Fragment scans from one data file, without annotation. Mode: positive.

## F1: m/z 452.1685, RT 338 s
92.0285 13
147.0442 28
413.1624 100
413.6645 50

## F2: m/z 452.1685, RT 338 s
147.0443 42
340.1445 11
413.1620 100
413.6636 46

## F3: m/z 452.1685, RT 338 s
147.0437 45
331.6296 14
413.1604 100
413.6626 64

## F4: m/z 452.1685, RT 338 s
92.0294 17
147.0443 38
268.1103 12
413.1628 100
413.6622 42

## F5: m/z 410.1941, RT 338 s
231.1017 4
273.1850 7
283.1694 5
301.1799 76
302.1832 17
303.1858 2
347.1856 100
348.1888 21
349.1913 3
364.2120 7
369.1671 4
392.2432 2
410.1941 8

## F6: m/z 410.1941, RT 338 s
369.1678 100
387.1779 3

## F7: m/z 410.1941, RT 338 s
369.1677 100
387.1790 2

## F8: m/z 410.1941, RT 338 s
369.1677 100
387.1787 3
410.1943 2

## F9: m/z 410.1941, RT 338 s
369.1677 100
387.1786 3

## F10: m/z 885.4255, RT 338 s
283.1694 5
301.1799 76
302.1832 17
303.1858 2
347.1856 100
348.1888 21
349.1913 3
364.2120 7
369.1671 4
392.2432 2
425.1993 72
426.2030 18
427.1995 4
578.2555 2
693.3639 57
694.3673 26
695.3701 7
710.3904 9
711.3940 4
715.3455 10
716.3493 5
720.3237 2
720.8238 2
751.3442 2
885.4255 7

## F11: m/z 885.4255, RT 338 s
231.1018 10
241.1223 8
273.1857 7
283.1694 10
301.1800 19
317.1228 16
338.1650 4
343.1552 6
345.1363 3
347.1533 4
352.1603 5
366.1591 100
366.6609 26
375.1628 30
375.6675 7
386.6731 6
393.1584 11
403.1429 3
421.1532 11
439.1622 4
539.2481 99
539.7500 45
703.3174 3
712.3373 14
712.8391 13
731.3101 7
749.3251 11
750.3234 3

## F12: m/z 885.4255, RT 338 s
217.1220 2
231.1022 9
241.1226 5
273.1850 5
283.1691 8
301.1800 15
308.1169 2
309.1240 2
317.1224 11
338.1642 4
343.1577 3
347.1525 3
352.1622 5
366.1591 80
366.6607 16
375.1631 24
375.6658 6
386.6729 4
393.1601 7
421.1531 10
439.1630 3
539.2482 100
539.7496 31
712.3380 15
712.8387 7
731.3102 5
749.3195 8
750.3248 2

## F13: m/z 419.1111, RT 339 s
419.1103 100

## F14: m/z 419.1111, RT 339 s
121.0277 26
340.8694 8
387.0834 8
419.1102 100

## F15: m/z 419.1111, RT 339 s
121.0279 21
419.1111 100

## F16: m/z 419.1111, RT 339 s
92.0249 25
92.0305 27
340.8696 36
419.1107 100

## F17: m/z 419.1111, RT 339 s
121.0283 34
340.8712 19
419.1126 100

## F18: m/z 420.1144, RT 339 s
420.1131 100

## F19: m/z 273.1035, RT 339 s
243.1017 29
255.1114 30
271.0838 61
273.1035 100

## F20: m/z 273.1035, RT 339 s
56.9657 11
69.0707 11
79.0218 17
134.9790 30
152.9896 24
165.0912 8
175.0755 7
178.0480 5
183.0405 9
191.1072 5
192.0456 28
194.9904 6
197.0563 6
203.1068 12
205.1226 5
213.1279 4
217.1223 23
218.0797 14
227.0848 20
231.1028 9
231.1380 17
232.0766 9
241.0823 47
250.0877 100

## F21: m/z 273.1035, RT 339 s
56.9656 14
69.0707 6
79.0218 21
134.9790 25
152.9895 37
165.0914 6
171.0006 6
175.0767 6
183.0402 8
191.1073 4
192.0458 25
194.9906 13
197.0557 8
201.0515 5
203.1064 12
209.0742 4
213.0016 5
213.1277 5
217.1225 20
218.0788 10
220.0592 5
227.0849 24
231.1019 11
231.1379 10
232.0762 9
241.0822 45
241.1228 4
250.0876 100

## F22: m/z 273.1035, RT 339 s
56.9656 12
69.0706 9
79.0219 20
134.9789 21
152.9895 38
165.0919 6
171.0008 4
175.0761 6
178.0490 4
183.0407 7
191.1073 4
192.0459 26
194.9901 14
197.0561 11
201.0512 4
203.1064 10
213.0006 8
217.1225 15
218.0795 11
227.0848 27
229.0654 5
231.1032 10
231.1381 11
232.0761 9
241.0823 52
241.1230 5
250.0876 100

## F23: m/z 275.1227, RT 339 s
199.9877 4
203.1064 4
204.0003 7
217.1221 4
219.1017 7
219.9728 6
223.0965 4
223.9438 4
231.1016 44
232.1051 7
234.0971 4
236.9752 5
240.9875 15
241.1223 11
242.0820 9
243.1017 10
253.0913 5
255.1111 10
256.9597 5
257.1535 3
259.1328 5
262.0972 4
264.9706 3
271.0834 16
273.1035 36
273.1849 100
275.1229 12

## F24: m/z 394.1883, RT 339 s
239.0678 1
265.1430 1
394.1883 100

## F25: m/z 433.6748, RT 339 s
84.0812 8
92.0257 3
119.0489 4
147.0439 44
148.0474 3
204.1016 6
259.1042 3
268.1093 8
332.1319 4
340.1429 2
341.1374 4
405.1101 4
413.1615 100
413.6631 53
422.1668 7
422.6701 3
423.1204 4
433.6739 5

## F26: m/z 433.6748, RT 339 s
84.0810 5
119.0490 4
147.0439 37
148.0473 3
204.1017 6
259.1039 2
268.1093 6
332.1318 4
340.1430 2
341.1375 3
405.1091 3
413.1614 100
413.6631 57
422.1673 6
422.6705 4
423.1223 4
433.6751 4

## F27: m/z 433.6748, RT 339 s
84.0811 7
119.0490 4
147.0439 36
148.0470 2
204.1016 5
259.1041 3
268.1084 6
332.1328 4
340.1437 2
341.1375 3
405.1106 3
413.1614 100
413.6631 53
422.1673 7
422.6684 3
423.1216 4
433.6743 5

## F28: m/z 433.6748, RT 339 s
84.0811 5
92.0267 7
147.0440 36
268.1093 9
413.1617 100
413.6631 56
422.1642 9

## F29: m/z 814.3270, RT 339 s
394.1883 100
395.1911 15
413.1612 12
421.1473 8
433.6748 3
452.1685 8
452.6698 4
641.3321 6
642.3361 2
787.3687 76
788.3718 42
789.3749 12
790.3773 2
806.3421 5
806.8432 5
807.3442 3

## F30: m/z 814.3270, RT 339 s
147.0441 98
204.1015 100
275.1743 50
403.0717 15
421.0861 13
439.0958 78
495.2974 19
623.3231 17
641.3310 98
642.3372 25
695.2534 20
787.3710 69
788.3725 33
814.3286 64

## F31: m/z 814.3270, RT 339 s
147.0438 84
204.1018 98
275.1739 50
438.0991 16
439.0946 74
495.2951 24
641.3342 100
642.3381 27
695.2473 26
787.3672 62
788.3732 20
814.3317 47

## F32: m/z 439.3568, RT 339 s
439.3568 100

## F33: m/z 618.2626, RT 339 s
279.0377 79
335.0267 100

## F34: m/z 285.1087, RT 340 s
162.9728 8
167.0123 10
171.9924 7
176.0082 28
177.0059 5
182.0221 6
182.9847 5
191.9770 15
195.9481 12
199.9873 17
203.9996 41
219.0094 17
219.9719 31
221.0049 7
223.9429 26
227.9819 8
236.9745 27
240.9867 100
241.9900 6
242.9823 10
245.0260 12
247.0041 12
255.9620 6
256.9590 27
264.9693 22
273.9617 29
275.9574 9
282.0132 18

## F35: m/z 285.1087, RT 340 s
92.0267 59
285.1083 100

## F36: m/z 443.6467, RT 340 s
394.1883 100
395.1911 15
413.1612 12
421.1472 8
433.6748 3

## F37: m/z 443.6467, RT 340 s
79.0213 3
119.0490 11
147.0439 100
148.0472 8
339.1141 8
347.1217 6
405.1720 4
420.1370 3
421.1450 22
423.1451 5

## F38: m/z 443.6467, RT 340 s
79.0216 7
119.0491 14
147.0439 100
148.0471 9
339.1133 11
347.1207 6
420.1413 6
421.1456 18

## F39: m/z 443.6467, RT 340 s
92.0268 15
119.0486 12
147.0439 100
148.0472 7
339.1127 7
347.1230 5
421.1455 25

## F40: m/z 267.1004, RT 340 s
64.0145 64
79.0212 34
92.0293 33
107.0486 100
144.9462 40
145.0639 33
225.9388 39
267.0987 79

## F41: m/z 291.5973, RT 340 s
243.1017 48
271.0838 100
272.0822 12
275.1228 47
281.0897 50

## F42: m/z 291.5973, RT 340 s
79.0218 100
134.9788 5
152.9895 5
192.0458 5
218.0804 2
227.0844 5
241.0825 9
250.0877 18
271.0840 10
280.0898 2

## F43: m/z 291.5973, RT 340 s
56.9656 3
79.0218 100
92.0277 3
101.0037 4
134.9788 4
152.9895 7
192.0457 5
197.0558 2
227.0842 3
232.0796 2
241.0826 8
250.0876 15
271.0842 9
280.0890 2

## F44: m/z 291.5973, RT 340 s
79.0218 100
101.0036 5
134.9789 5
152.9894 7
192.0459 5
218.0801 3
227.0852 3
241.0826 8
250.0876 16
271.0837 15

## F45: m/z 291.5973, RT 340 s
79.0218 100
101.0035 6
152.9901 4
192.0459 5
227.0852 4
241.0829 8
250.0871 17
271.0844 6

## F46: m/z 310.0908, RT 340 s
271.0838 61
272.0822 8
273.1035 100
310.0909 74

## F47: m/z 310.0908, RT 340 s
63.9985 2
79.0218 100
134.9789 4
152.9898 5
192.0454 4
227.0853 2
231.1023 2
241.0830 4
250.0872 7
271.0839 10

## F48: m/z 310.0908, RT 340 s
63.9985 3
79.0218 100
92.0275 2
134.9791 4
146.0069 2
152.9894 4
192.0458 4
218.0787 2
227.0839 3
241.0831 4
250.0871 11
271.0851 10
280.0893 3

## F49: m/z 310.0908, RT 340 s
79.0218 100
152.9895 3
192.0462 4
227.0852 5
241.0827 3
250.0878 9
271.0848 11

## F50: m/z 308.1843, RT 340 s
263.1267 42
267.1004 63
308.1848 100

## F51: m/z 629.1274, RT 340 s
629.1276 100
